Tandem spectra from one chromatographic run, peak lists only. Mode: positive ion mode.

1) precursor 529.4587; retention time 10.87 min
质荷比,相对强度 %
133.0620,16.2
189.0566,10.7
240.9998,11.1
252.1251,10.7
391.2172,10.3
396.2130,10.3
443.3663,14.3
464.8922,11.1
471.4164,13.0
527.2674,13.0
527.3289,13.4
527.3835,12.8
527.4388,42.4
529.4584,100.0

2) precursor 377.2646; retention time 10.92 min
质荷比,相对强度 %
111.0786,30.8
123.0434,28.3
167.1401,34.0
209.0750,33.3
217.1199,28.3
241.8436,29.6
245.0765,33.3
251.1270,41.5
291.1929,28.3
315.1924,47.2
317.1682,30.2
317.2061,30.2
329.1951,28.3
375.2371,100.0

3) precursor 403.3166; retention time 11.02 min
质荷比,相对强度 %
129.9903,71.8
130.1174,74.7
135.0018,67.6
275.1142,69.0
313.1923,92.9
326.7442,81.7
343.1455,69.0
345.1505,78.9
345.2329,76.1
347.1787,90.2
357.2085,77.5
362.2291,100.0
387.0897,71.8
401.2937,91.6

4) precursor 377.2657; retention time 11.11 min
质荷比,相对强度 %
91.0560,36.5
107.9645,44.4
119.0860,37.4
137.0559,51.3
165.0491,41.7
177.0817,40.9
238.1491,35.7
278.0471,45.2
289.2221,37.4
303.1695,38.3
307.1819,36.5
317.2078,37.4
375.2396,100.0
375.2870,98.3

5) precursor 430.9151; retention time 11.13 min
质荷比,相对强度 %
90.9756,80.6
102.9611,30.6
109.0964,33.5
147.1109,48.8
149.1092,29.4
158.9620,100.0
159.9698,30.6
161.0967,30.6
282.3167,32.9
311.2886,30.6
429.1970,37.1
429.2991,48.2
429.3353,47.0
429.3837,29.4

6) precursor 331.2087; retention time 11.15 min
质荷比,相对强度 %
103.9574,9.1
107.0916,8.9
124.1163,9.1
161.1384,11.7
199.0645,9.3
203.1089,10.3
219.1302,9.9
251.0321,10.7
263.1251,9.3
271.1774,8.7
275.1677,12.1
329.1839,14.1
329.3934,9.1
331.2072,100.0

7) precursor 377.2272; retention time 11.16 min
质荷比,相对强度 %
100.0519,30.5
137.1027,24.6
174.9985,23.2
175.9476,25.6
176.1192,22.7
179.0607,27.6
223.0971,23.6
249.1718,25.6
256.9510,32.5
319.2214,25.6
336.2122,26.6
375.1790,32.0
375.2398,100.0
375.2921,23.6

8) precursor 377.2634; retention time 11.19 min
质荷比,相对强度 %
109.1003,30.3
123.1133,28.5
145.0969,29.7
173.0179,27.3
205.0811,29.1
241.1431,27.3
243.1624,30.3
289.1780,48.5
319.1860,35.2
319.2119,27.3
375.1776,52.1
375.1998,29.7
375.2426,100.0
377.2589,36.4

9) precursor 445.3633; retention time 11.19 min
质荷比,相对强度 %
107.0046,43.7
109.0671,43.7
127.0374,38.1
163.0677,40.5
173.0153,84.9
178.9867,41.3
191.0718,42.9
259.0212,62.7
335.1529,44.4
424.3576,42.1
443.2147,68.3
443.2755,46.1
443.3377,93.6
445.3611,100.0

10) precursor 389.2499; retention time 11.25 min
质荷比,相对强度 %
151.8117,5.7
215.1292,5.6
221.0754,5.0
233.8680,6.0
251.1447,5.5
277.1280,5.0
296.8065,5.4
319.1670,5.0
319.1954,7.3
331.2117,5.6
345.2746,5.6
387.1860,5.0
387.2363,14.7
389.2480,100.0

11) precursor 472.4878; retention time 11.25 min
质荷比,相对强度 %
172.1146,7.9
213.1138,5.9
235.1695,6.0
258.2776,6.2
263.2155,5.5
273.1729,6.5
286.2270,5.6
347.2523,5.5
356.3235,5.5
387.3089,6.3
415.2198,9.4
448.0337,6.2
470.3421,6.5
472.4846,100.0

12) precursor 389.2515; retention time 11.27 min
质荷比,相对强度 %
80.9566,5.3
123.0917,7.7
139.0390,5.3
166.0915,5.7
179.0632,5.9
189.1736,6.1
191.1084,6.4
237.1490,8.4
344.2260,5.5
351.2182,6.1
386.4120,5.8
387.1808,8.1
387.2286,9.3
389.2481,100.0

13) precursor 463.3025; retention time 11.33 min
质荷比,相对强度 %
249.1385,13.5
277.1485,13.2
309.1736,13.2
351.1808,13.5
359.2268,13.5
377.1924,17.1
396.1915,14.2
427.2466,13.2
460.3555,29.5
461.1942,14.0
461.2768,55.0
461.3175,35.6
461.3541,21.6
463.2976,100.0

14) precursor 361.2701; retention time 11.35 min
质荷比,相对强度 %
104.9907,59.5
119.0816,34.6
135.1010,32.0
158.9609,100.0
165.0516,32.7
188.9807,30.1
190.9735,31.4
221.1054,30.1
221.1291,33.3
226.9429,29.4
235.1272,31.4
288.1603,40.5
304.1615,35.3
361.2650,60.8

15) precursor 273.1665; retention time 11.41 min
质荷比,相对强度 %
105.0683,23.4
135.0503,24.0
146.9978,29.7
149.1217,24.7
156.0893,29.7
175.1301,22.8
176.1456,31.6
185.1141,26.6
201.0716,26.6
221.1146,36.7
229.0150,26.0
243.8501,22.2
244.0957,25.3
273.1690,100.0

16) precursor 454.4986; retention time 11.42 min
质荷比,相对强度 %
123.0403,16.3
156.1340,9.4
191.0662,9.4
198.2172,16.9
205.0850,11.1
226.2508,14.3
254.2786,23.3
255.1133,9.3
273.2000,9.3
375.2573,9.3
410.4361,13.7
436.4811,18.0
437.4847,9.6
454.4974,100.0

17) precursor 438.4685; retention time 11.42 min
质荷比,相对强度 %
123.0404,43.4
179.1033,24.3
186.1824,49.4
221.1412,26.8
228.2311,27.7
233.1115,23.8
235.1411,28.1
284.2954,43.4
349.1996,25.5
371.1652,28.5
371.2544,23.8
377.2669,34.0
379.1267,32.3
438.4655,100.0

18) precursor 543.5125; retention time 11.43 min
质荷比,相对强度 %
135.0015,9.4
177.0887,9.0
185.0786,8.5
295.1520,9.3
455.2845,8.4
459.4132,9.1
541.2534,9.6
541.3110,8.8
541.3435,12.3
541.3841,19.0
541.4310,12.0
541.4949,27.2
541.5767,11.4
543.5055,100.0

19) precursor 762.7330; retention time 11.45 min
质荷比,相对强度 %
106.9617,12.2
226.9498,15.1
351.2151,14.3
352.8858,16.5
357.2075,11.6
420.8908,12.0
430.9102,14.7
457.2784,13.9
522.5917,100.0
523.5944,35.6
524.6086,11.6
560.4934,16.3
759.5838,14.3
759.6456,11.8

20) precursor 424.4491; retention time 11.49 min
质荷比,相对强度 %
123.0805,33.8
130.1570,44.4
158.1421,33.8
165.1615,42.3
172.1164,38.7
172.1633,92.2
218.0468,40.1
249.1022,36.6
267.1408,43.7
267.1636,34.5
325.2193,33.1
365.1887,34.5
422.2868,38.0
424.4503,100.0

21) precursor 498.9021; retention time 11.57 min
质荷比,相对强度 %
109.0955,21.0
139.1185,19.4
158.9608,100.0
226.9489,94.4
286.3180,20.2
291.2290,19.8
391.2214,25.0
441.2502,21.4
467.3172,21.0
468.2987,24.6
495.5692,28.2
496.5648,20.6
496.8235,44.8
497.3188,70.2

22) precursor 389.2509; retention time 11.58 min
质荷比,相对强度 %
111.0781,4.4
148.1119,4.9
160.1028,4.5
169.2145,4.5
175.0769,5.0
181.0819,4.6
205.1186,5.0
303.1890,5.7
327.1421,4.4
327.1817,4.8
329.2189,7.2
341.1743,5.4
387.2316,15.2
389.2495,100.0

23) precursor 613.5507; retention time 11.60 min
质荷比,相对强度 %
136.0487,3.6
155.1058,3.4
158.9617,5.9
179.1828,3.4
191.2017,3.3
270.3220,4.3
295.1484,5.3
332.2017,3.7
334.1635,3.5
403.3263,4.6
547.3351,5.0
611.3947,4.6
611.5352,18.5
613.5496,100.0

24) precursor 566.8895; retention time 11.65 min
质荷比,相对强度 %
158.9617,32.3
165.0901,8.7
205.1590,8.1
226.9486,100.0
240.2687,11.1
454.4953,10.6
465.5228,11.0
510.5690,13.3
530.5085,8.7
563.3704,18.9
564.3753,21.4
564.8516,8.1
565.3434,13.2
565.3710,24.1

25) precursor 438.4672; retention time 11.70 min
质荷比,相对强度 %
135.0381,14.5
137.0904,11.9
139.0713,12.4
163.1110,12.4
187.0382,12.6
188.0713,13.3
193.0813,11.9
284.2850,11.7
301.1688,15.2
317.2033,14.3
371.1558,11.9
436.2520,16.4
436.4527,15.6
438.4633,100.0

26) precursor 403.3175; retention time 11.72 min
质荷比,相对强度 %
123.1165,21.4
134.9998,20.9
197.0763,25.9
206.1102,23.6
229.1011,38.2
262.1882,22.7
285.2701,21.8
290.1246,21.4
317.2074,29.5
331.2053,24.1
343.1831,21.8
343.2126,23.2
401.2621,56.3
403.3188,100.0

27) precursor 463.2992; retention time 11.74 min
质荷比,相对强度 %
115.0800,15.9
120.9837,12.5
155.0374,12.3
193.0811,12.3
215.0802,11.2
291.2373,11.2
374.2340,10.6
378.2529,12.9
391.2018,11.0
403.2292,10.8
461.2153,15.3
461.2752,29.7
461.3545,28.0
463.3033,100.0

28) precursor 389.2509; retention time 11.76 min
质荷比,相对强度 %
70.0593,5.0
133.1231,5.1
139.0715,5.1
177.1211,5.6
243.1411,5.4
255.1220,5.0
263.1703,7.2
287.1436,5.2
291.1541,5.1
303.1564,5.2
373.2654,5.1
374.2119,5.8
387.2372,15.6
389.2490,100.0

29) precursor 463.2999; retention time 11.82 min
质荷比,相对强度 %
123.0386,12.1
181.0768,12.1
193.0115,10.2
277.1880,10.0
279.1665,10.8
309.1384,10.0
363.2895,10.4
373.3429,11.7
403.3022,12.2
407.2250,16.5
450.3714,10.4
461.2715,18.4
461.3155,33.4
463.2967,100.0

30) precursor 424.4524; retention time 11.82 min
质荷比,相对强度 %
123.0398,20.9
123.1159,23.0
153.0972,20.1
167.0675,21.8
172.1687,100.0
223.0956,31.8
229.0508,23.0
233.1961,25.5
268.1307,22.2
303.1764,20.5
321.1725,21.8
360.2232,20.5
422.2525,33.9
424.4489,79.5

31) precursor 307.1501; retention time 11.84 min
质荷比,相对强度 %
103.9532,40.2
125.0959,29.5
131.0874,28.0
137.1281,21.2
146.0219,22.0
172.9845,25.8
199.1400,31.8
213.0474,28.0
249.1777,32.6
259.1535,18.9
291.1480,17.4
305.1218,25.0
305.1611,100.0
305.1864,27.3

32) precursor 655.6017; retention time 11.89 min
质荷比,相对强度 %
165.0514,15.1
216.1288,14.6
221.1140,15.1
226.9476,21.1
350.2018,14.9
366.8982,19.4
385.1797,14.6
487.4155,20.3
641.5981,20.3
653.3994,14.9
653.5510,29.2
653.5672,21.1
653.5783,45.4
655.5961,100.0

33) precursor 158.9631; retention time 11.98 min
质荷比,相对强度 %
131.0531,87.0
145.0733,38.0
146.0809,100.0

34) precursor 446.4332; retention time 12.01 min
质荷比,相对强度 %
106.9493,53.5
107.9643,52.5
165.0789,55.5
175.0389,78.2
184.9810,51.5
193.0848,58.4
301.3076,57.4
304.1577,52.5
355.2276,70.3
359.3471,54.5
387.2862,59.4
444.2379,100.0
444.3413,66.3
446.4267,94.1

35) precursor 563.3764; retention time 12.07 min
质荷比,相对强度 %
158.9610,37.8
226.9486,100.0
227.9563,10.5
239.1305,10.7
268.2945,13.0
282.3104,16.4
391.3306,11.6
431.3442,11.3
561.3165,14.7
561.3583,22.8
561.4194,15.0
561.4868,9.9
561.8458,11.0
563.3776,81.2

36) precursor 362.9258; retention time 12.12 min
质荷比,相对强度 %
90.9837,13.0
158.9608,71.4
193.0756,15.7
196.0982,10.1
224.9422,11.6
226.9500,79.5
235.0870,17.0
251.1210,11.2
295.0796,10.8
303.1572,24.4
360.2519,13.9
361.1889,45.1
361.2285,71.8
361.2688,100.0

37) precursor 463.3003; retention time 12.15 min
质荷比,相对强度 %
49.0048,11.5
125.1356,10.9
137.1300,10.7
149.0846,10.4
158.9616,11.3
237.1450,17.2
245.0750,11.5
401.2613,14.6
405.2604,11.7
418.3032,10.4
461.2531,24.4
461.3170,20.1
461.3565,30.9
463.2972,100.0

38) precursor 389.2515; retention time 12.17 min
质荷比,相对强度 %
124.9449,5.4
137.0959,5.2
163.0713,6.0
197.0759,5.1
203.1659,5.1
205.1110,5.1
237.1465,5.4
261.1385,6.5
279.1608,5.7
317.1804,5.9
331.1803,9.5
387.1854,7.6
387.2452,7.4
389.2519,100.0

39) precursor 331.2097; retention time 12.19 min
质荷比,相对强度 %
107.0855,6.4
112.9534,6.1
120.9878,6.1
142.0856,5.7
161.1326,6.1
162.9467,6.2
173.1290,6.1
195.0970,6.8
205.1308,7.5
236.1176,7.8
240.2645,6.7
265.2193,6.4
329.1481,7.1
331.2085,100.0

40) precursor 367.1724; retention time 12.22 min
质荷比,相对强度 %
123.0813,100.0
135.0751,69.1
139.0761,91.2
144.9772,69.1
167.1082,66.2
169.0228,70.6
171.0639,64.7
195.0904,77.9
197.0412,64.7
297.0863,77.9
301.0964,69.1
307.1566,79.4
307.2125,70.6
365.2145,67.6

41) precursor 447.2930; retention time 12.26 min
质荷比,相对强度 %
106.9492,6.2
113.0587,6.6
128.9448,6.3
137.0230,6.2
174.0250,6.3
207.1016,6.4
235.1342,6.4
238.1087,6.2
289.1437,6.6
445.2346,11.5
445.2740,16.5
445.2787,9.8
445.3616,43.9
447.2915,100.0

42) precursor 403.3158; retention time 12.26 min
质荷比,相对强度 %
94.0659,36.7
104.9905,35.4
123.0826,34.0
135.0013,34.7
172.1919,46.3
282.1771,32.6
317.2107,34.0
331.2014,100.0
332.1992,64.6
333.2734,36.1
345.1710,46.3
345.2043,36.1
401.2585,51.7
401.3092,49.0

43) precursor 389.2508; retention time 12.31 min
质荷比,相对强度 %
107.0438,7.2
109.0963,6.9
121.0580,8.1
123.0806,7.0
188.1068,7.4
219.0969,7.0
277.1046,8.5
279.2158,6.9
293.1360,8.0
315.8189,7.4
317.1827,6.6
387.2285,12.5
387.2850,11.0
389.2456,100.0

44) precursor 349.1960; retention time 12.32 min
质荷比,相对强度 %
67.0650,45.8
97.1032,47.5
149.0514,43.3
151.9783,34.2
165.0460,40.0
201.1019,35.8
251.1288,35.0
263.1927,37.5
289.2247,35.8
291.1132,34.2
291.1556,35.0
294.1331,35.0
347.1727,38.3
347.2029,100.0

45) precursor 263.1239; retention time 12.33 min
质荷比,相对强度 %
133.9530,34.0
151.8603,34.9
163.1361,21.7
180.9850,100.0
185.0968,26.4
211.8367,33.0
233.1010,33.0
239.8408,70.8

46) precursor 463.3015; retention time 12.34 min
质荷比,相对强度 %
137.0226,9.1
250.0760,9.5
251.0865,10.2
251.1125,9.7
256.2590,9.3
259.1279,12.6
349.2087,10.8
364.2484,10.2
404.3086,12.4
460.3471,16.2
461.2791,20.3
461.3228,24.5
461.3542,24.5
463.2969,100.0

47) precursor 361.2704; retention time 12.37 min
质荷比,相对强度 %
90.9781,74.9
113.0546,54.3
158.9600,70.6
159.0169,48.9
193.0750,47.8
195.0658,60.9
205.0874,55.4
225.0858,66.3
226.9500,100.0
235.1270,50.0
271.1412,50.0
277.1734,51.1
318.2400,48.9
345.1382,51.1

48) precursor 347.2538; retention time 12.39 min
质荷比,相对强度 %
123.0761,88.2
175.1561,71.2
204.1280,81.4
257.1355,69.5
267.1343,71.2
273.1635,72.9
279.1100,61.0
281.1386,83.1
287.1609,100.0
289.1680,59.4
290.1656,83.1
291.1478,61.0
306.0491,57.6
345.1789,67.8

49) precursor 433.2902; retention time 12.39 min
质荷比,相对强度 %
119.0903,21.1
158.9628,100.0
226.9503,44.5
295.1108,23.1
303.1243,21.5
327.1496,23.1
365.0023,24.3
374.2663,28.7
375.1967,37.6
375.2449,24.3
430.4398,47.0
431.2604,68.4
431.3455,42.5
431.4455,60.3

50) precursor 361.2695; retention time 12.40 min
质荷比,相对强度 %
158.9604,100.0
187.0541,53.2
189.1259,40.4
189.9836,44.0
191.1101,50.4
203.0593,44.0
221.0746,49.5
226.9509,48.6
302.3507,42.2
303.1264,40.4
303.1666,72.5
320.1801,45.0
359.1952,74.3
361.2675,96.3

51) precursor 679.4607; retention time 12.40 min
质荷比,相对强度 %
175.0341,32.8
179.1154,36.3
226.9444,53.0
270.9684,39.3
495.2693,33.9
496.2726,31.0
551.3221,44.6
608.4242,33.4
663.4536,100.0
664.4498,31.0
664.4784,62.5
675.5798,41.1
676.4648,44.1
677.4283,42.9

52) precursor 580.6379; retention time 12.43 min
质荷比,相对强度 %
122.0924,22.3
127.0727,22.3
135.1161,23.9
226.9474,100.0
254.2792,81.4
256.2566,34.8
282.3102,73.3
283.3253,23.9
492.5455,23.5
493.5403,27.9
510.5519,24.3
524.5365,22.7
577.3748,36.4
578.5843,26.7

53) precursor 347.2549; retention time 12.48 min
质荷比,相对强度 %
121.0620,53.7
123.0355,54.9
145.0927,53.7
151.0699,54.9
176.9732,53.7
177.0474,68.3
193.0808,54.9
220.1358,54.9
230.0280,54.9
248.8983,62.2
289.1587,67.1
307.1437,53.7
345.1590,100.0
345.1811,80.5

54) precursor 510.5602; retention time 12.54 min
质荷比,相对强度 %
228.2315,4.8
242.2794,4.7
254.2811,17.9
255.2841,9.2
256.2561,10.5
258.2749,5.1
282.3156,15.2
492.5450,9.7
493.5608,8.9
507.3266,15.5
508.3291,7.3
508.5289,8.9
508.5818,18.4
510.5587,100.0

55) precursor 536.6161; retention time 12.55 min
质荷比,相对强度 %
146.1252,18.2
222.1482,19.1
254.2818,28.2
270.3141,60.9
282.3116,37.9
329.2011,17.3
334.1999,16.1
349.2249,16.4
446.2917,26.4
493.5399,23.3
495.2572,30.0
533.3466,17.6
534.5521,33.9
536.6120,100.0

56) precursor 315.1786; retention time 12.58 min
质荷比,相对强度 %
106.0967,78.9
135.1193,73.1
137.1326,90.4
172.1215,88.5
245.0630,57.7
300.1581,100.0
313.2249,61.5
315.1794,63.5

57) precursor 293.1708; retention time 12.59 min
质荷比,相对强度 %
90.9757,92.0
109.1001,80.0
123.0754,80.0
142.1508,98.0
175.9251,52.0
179.0354,58.0
179.0700,92.0
192.1293,100.0
235.1288,80.0
235.1838,62.0
237.1382,88.0
250.1354,80.0
252.0561,94.0
254.0285,88.0

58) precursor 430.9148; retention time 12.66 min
质荷比,相对强度 %
123.0411,23.1
158.9629,100.0
161.0290,24.1
163.0661,24.5
207.1225,23.6
226.9499,50.0
236.1420,24.1
293.1250,30.2
294.1209,24.1
345.2191,29.2
371.2393,24.5
373.3010,23.6
429.2322,26.4
429.3331,23.1

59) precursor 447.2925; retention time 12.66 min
质荷比,相对强度 %
106.9504,7.5
107.9605,7.2
123.0367,7.2
124.0410,5.5
261.1460,6.6
275.1480,8.6
277.1451,5.7
319.1896,7.1
343.2264,5.6
445.2188,6.0
445.2814,15.9
445.3268,14.7
445.3623,28.7
447.2920,100.0

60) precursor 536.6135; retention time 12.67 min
质荷比,相对强度 %
123.0374,11.5
152.0429,12.2
237.1121,10.4
254.2789,39.0
282.3130,20.7
296.2821,12.4
312.9231,11.3
411.2564,10.4
475.3048,10.5
492.5398,11.6
533.3427,11.6
534.3254,15.9
534.5862,12.4
536.6096,100.0

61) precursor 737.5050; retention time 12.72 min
质荷比,相对强度 %
133.1005,20.7
181.1252,22.2
226.9496,100.0
350.1709,22.9
362.9191,32.0
397.1233,21.1
511.5571,21.8
563.5752,20.4
585.5728,21.1
624.3144,21.1
735.4471,29.8
735.4857,37.8
735.5238,30.2
737.5099,81.8

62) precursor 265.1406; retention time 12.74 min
质荷比,相对强度 %
121.0862,29.2
123.0896,25.2
136.0769,29.2
144.0949,36.4
147.0775,33.8
149.1242,27.1
153.8199,31.1
219.8505,41.1
224.1228,24.5
229.8512,29.8
231.8469,35.1
239.8462,100.0
241.8385,25.8
263.1648,41.1

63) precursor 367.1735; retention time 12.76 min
质荷比,相对强度 %
127.1124,38.6
151.1144,48.7
181.0856,37.0
183.0595,42.0
200.0687,42.0
203.1405,37.0
219.1366,37.8
223.0936,41.2
226.1032,41.2
235.1305,37.0
237.1051,39.5
247.1250,47.1
365.1969,100.0
365.2578,36.1

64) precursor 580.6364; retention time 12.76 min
质荷比,相对强度 %
226.9483,45.6
242.9212,25.2
243.9370,30.5
254.2811,100.0
277.1395,24.8
282.3143,90.3
283.3176,37.9
284.2932,27.2
305.1597,30.5
492.5508,42.6
510.5470,22.8
577.3769,30.9
578.3586,32.5
580.6357,23.5

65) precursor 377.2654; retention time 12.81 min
质荷比,相对强度 %
106.9494,38.4
123.1160,27.8
137.1026,31.1
155.0688,31.8
219.0910,31.1
229.1564,34.4
235.1304,27.8
260.1671,28.5
316.1525,28.5
317.1671,33.8
359.2509,34.4
375.2360,100.0
375.3047,28.5
377.2629,39.1

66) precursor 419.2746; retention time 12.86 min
质荷比,相对强度 %
109.0983,13.0
171.0601,13.0
287.1162,13.3
359.2162,20.1
359.2524,17.0
361.2361,14.5
361.2637,16.3
401.2977,13.5
417.1439,19.3
417.2082,16.3
417.2493,31.6
417.2985,34.1
417.3484,17.5
419.2685,100.0

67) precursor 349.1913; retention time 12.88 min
质荷比,相对强度 %
125.0573,53.2
151.1447,64.9
153.8656,58.4
182.0466,64.9
193.0795,54.5
205.0379,61.0
206.0851,67.5
213.0083,53.2
219.1055,67.5
261.0393,62.3
290.1316,55.9
291.2253,68.8
331.1777,59.7
347.2191,100.0

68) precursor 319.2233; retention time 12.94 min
质荷比,相对强度 %
120.0853,55.7
148.1827,90.0
166.0943,58.6
169.0935,51.4
192.0674,60.0
196.1492,80.0
201.1085,61.4
233.1481,58.6
248.1456,55.7
261.1347,100.0
263.1617,52.9
317.1911,61.4
317.2026,72.8
319.2200,100.0

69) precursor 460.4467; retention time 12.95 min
质荷比,相对强度 %
137.0562,59.6
153.1000,56.2
164.9241,60.7
179.2046,59.6
237.1064,100.0
265.1317,58.4
276.3047,56.2
277.1170,56.2
293.1489,67.4
336.2306,56.2
354.2840,56.2
376.2607,58.4
389.2464,97.8
420.0496,56.2

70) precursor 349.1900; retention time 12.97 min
质荷比,相对强度 %
96.0085,44.0
122.0981,36.8
175.1092,37.6
205.0938,34.4
209.0692,34.4
213.0159,36.0
213.1641,40.0
247.1372,36.0
289.1315,36.8
291.1266,36.8
302.1731,35.2
347.2106,100.0
347.2562,45.6
349.1892,71.2

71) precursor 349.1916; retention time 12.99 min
质荷比,相对强度 %
91.0540,58.7
112.0051,50.7
180.0762,58.7
188.1561,50.7
197.8665,53.3
209.0769,57.3
221.1109,50.7
239.1049,58.7
253.1422,54.6
264.1593,61.3
289.1336,52.0
291.1542,86.6
293.1273,52.0
347.1994,100.0

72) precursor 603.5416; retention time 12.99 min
质荷比,相对强度 %
158.9619,25.4
226.9502,48.0
243.9425,13.6
279.9815,13.3
284.2908,27.9
325.1713,12.6
397.2730,14.8
513.4690,14.8
600.5012,16.1
600.5569,13.8
601.4016,20.8
601.4767,22.4
601.5015,13.8
603.5408,100.0

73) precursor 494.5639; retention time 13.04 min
质荷比,相对强度 %
95.0878,7.5
123.0378,7.2
158.9633,15.8
226.2515,7.1
226.9513,32.8
254.2406,7.2
254.2811,13.4
270.3281,7.8
284.2873,12.3
323.1904,7.5
339.2248,7.6
365.2086,7.6
491.3060,8.5
494.5629,100.0

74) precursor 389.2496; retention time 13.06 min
质荷比,相对强度 %
147.0815,8.7
167.0617,8.9
189.0796,9.2
250.1831,9.3
251.1190,8.2
251.2104,11.9
262.1537,10.0
264.1005,10.8
287.1512,10.0
303.2228,8.4
319.1610,12.1
333.2208,10.0
387.2255,15.3
389.2468,100.0

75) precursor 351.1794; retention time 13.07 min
质荷比,相对强度 %
123.0381,37.6
158.9586,43.1
168.0691,35.8
193.0771,100.0
221.1075,46.8
249.1390,40.4
262.1279,40.4
269.1900,47.7
275.1100,41.3
291.1943,38.5
298.1710,45.9
332.2006,48.6
333.1227,36.7
349.1750,47.7

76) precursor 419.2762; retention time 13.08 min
质荷比,相对强度 %
96.1230,39.5
108.0510,40.3
165.0869,37.2
235.1274,40.3
257.1156,36.4
329.1859,37.2
331.3126,42.6
362.1626,39.5
364.2526,40.3
371.2396,58.1
375.2131,38.0
401.3058,38.0
417.2484,100.0
417.3244,55.1

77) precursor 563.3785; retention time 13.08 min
质荷比,相对强度 %
158.9601,32.8
226.9474,100.0
282.3100,16.0
357.1951,11.4
405.2415,7.5
417.3837,7.9
520.5796,10.5
560.3344,9.3
560.4258,13.0
560.7660,8.8
561.3171,20.1
561.3522,17.4
561.4049,7.7
561.8542,11.6

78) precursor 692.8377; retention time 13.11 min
质荷比,相对强度 %
108.0866,26.2
140.1395,24.9
216.9169,50.7
226.9484,100.0
275.1145,23.5
294.9416,26.7
352.8930,47.1
354.8903,38.0
361.1949,35.3
362.9239,24.0
420.2569,23.5
431.9189,24.4
690.5281,25.3
690.7880,30.8

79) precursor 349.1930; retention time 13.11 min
质荷比,相对强度 %
134.9969,61.6
137.0629,47.7
147.8096,44.2
159.1099,40.7
165.0875,50.0
215.0182,60.4
235.1181,39.5
250.1339,53.5
272.2368,41.8
293.1348,40.7
330.2099,37.2
347.1678,56.9
347.2095,100.0
347.2494,43.0

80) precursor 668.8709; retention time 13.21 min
质荷比,相对强度 %
122.9731,22.7
158.9644,48.9
226.9482,100.0
242.9188,56.2
258.2809,21.5
294.9349,37.3
317.1316,21.0
362.9279,82.4
389.2375,24.9
430.9099,24.5
430.9439,36.5
431.9129,24.9
566.8864,47.6
595.0439,26.2

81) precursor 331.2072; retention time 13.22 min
质荷比,相对强度 %
107.0819,72.9
123.0375,85.4
128.9482,79.2
183.0304,87.5
185.0407,64.6
198.9700,64.6
200.8526,100.0
203.8793,79.2
208.8917,66.7
230.8542,64.6
241.2599,87.5
271.1493,93.8
307.0270,75.0
307.0968,62.5

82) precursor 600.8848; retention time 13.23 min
质荷比,相对强度 %
102.0652,32.2
153.0490,29.2
175.1310,28.6
226.9519,100.0
232.1382,32.2
243.1587,35.1
246.1318,33.9
269.8203,29.8
281.1841,34.5
362.9320,63.7
363.1896,28.6
430.9199,52.4
498.9113,45.2
598.4655,28.6

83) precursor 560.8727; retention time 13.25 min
质荷比,相对强度 %
112.0561,29.1
124.1164,27.4
137.0911,27.9
216.1266,27.4
220.9333,100.0
271.1250,30.2
288.9226,74.3
305.1626,43.6
309.1461,27.4
354.8985,29.1
394.9096,34.1
408.7938,26.2
495.7707,26.2
559.3470,45.2

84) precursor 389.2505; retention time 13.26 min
质荷比,相对强度 %
109.0968,25.1
124.1164,30.1
204.9341,25.7
207.1024,29.5
214.9118,48.1
223.1021,41.5
245.8933,31.2
249.0926,25.7
253.1241,32.8
291.0228,25.1
311.0176,26.2
334.1826,32.8
342.3529,29.0
389.2490,100.0

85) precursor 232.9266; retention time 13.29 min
质荷比,相对强度 %
96.9272,32.9
112.9206,31.1
121.0840,32.9
140.9144,58.4
153.0334,28.6
158.9259,100.0
167.0344,32.3
176.9330,44.7
184.8624,29.8
187.0799,32.3
190.8733,33.5
210.8860,36.0
218.8946,32.3
224.8803,32.9

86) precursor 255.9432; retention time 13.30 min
质荷比,相对强度 %
120.9089,21.9
140.9144,100.0
149.0537,24.9
154.9104,25.8
158.9238,62.3
173.0555,21.5
186.9211,46.8
189.0259,24.5
200.9080,21.9
201.0040,24.9
204.9995,21.5
214.9135,29.6
216.9470,22.7
232.9199,57.1

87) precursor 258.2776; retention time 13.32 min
质荷比,相对强度 %
99.9781,43.2
112.9235,38.6
123.1160,32.6
139.0484,32.6
140.9099,50.8
153.1318,37.1
154.9474,36.4
158.9248,100.0
181.0395,34.1
190.8774,34.8
208.9508,40.2
216.9346,32.6
231.9064,40.9
254.9828,34.1

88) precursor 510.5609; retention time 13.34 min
质荷比,相对强度 %
254.2820,20.4
267.2289,18.4
288.2922,18.0
298.8979,18.0
304.9153,18.4
308.1980,20.0
319.7974,20.4
326.9088,21.6
381.9218,18.0
383.4636,22.0
441.8130,20.8
454.3467,21.6
492.5490,18.8
510.5577,100.0

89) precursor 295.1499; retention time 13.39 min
质荷比,相对强度 %
158.9292,100.0
159.9220,38.5
162.9490,44.0
170.9203,39.5
192.8921,44.9
195.0301,41.3
198.8763,42.2
203.8555,41.3
204.9267,54.2
208.9452,47.7
211.9133,44.0
236.1296,48.6
238.9302,49.5
260.8323,39.5

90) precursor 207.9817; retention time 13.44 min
质荷比,相对强度 %
87.9252,63.5
111.9255,59.4
125.9323,42.7
140.9561,100.0
148.9420,46.9
165.9481,46.9
168.9225,45.8
176.9788,72.9
177.8961,56.2
178.9409,46.9
179.1033,47.9
184.8949,54.2
193.9560,49.0
194.9093,46.9

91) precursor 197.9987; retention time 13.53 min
质荷比,相对强度 %
117.9334,27.1
118.9428,27.7
120.9527,57.4
124.9959,32.3
126.9573,56.8
138.9528,52.9
140.9597,40.0
150.9428,28.4
156.9558,100.0
158.9657,31.0
160.9051,29.0
174.9863,47.1
176.9654,33.5
192.9786,27.7

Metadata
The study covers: Acropora, Porites
Instrument: maXis
Preparation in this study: Tissue discs extracted in 70% methanol/30% water; Bruker maXis qTOF, water-acetonitrile gradient with 0.1% formic acid, 0.5 ml/min, positive mode data-dependent MS/MS.
This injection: transect sample: E; method: maXis qTOF positive mode; extract: 70% methanol; setting: Millennium island; material: coral or algae tissue disc
Study: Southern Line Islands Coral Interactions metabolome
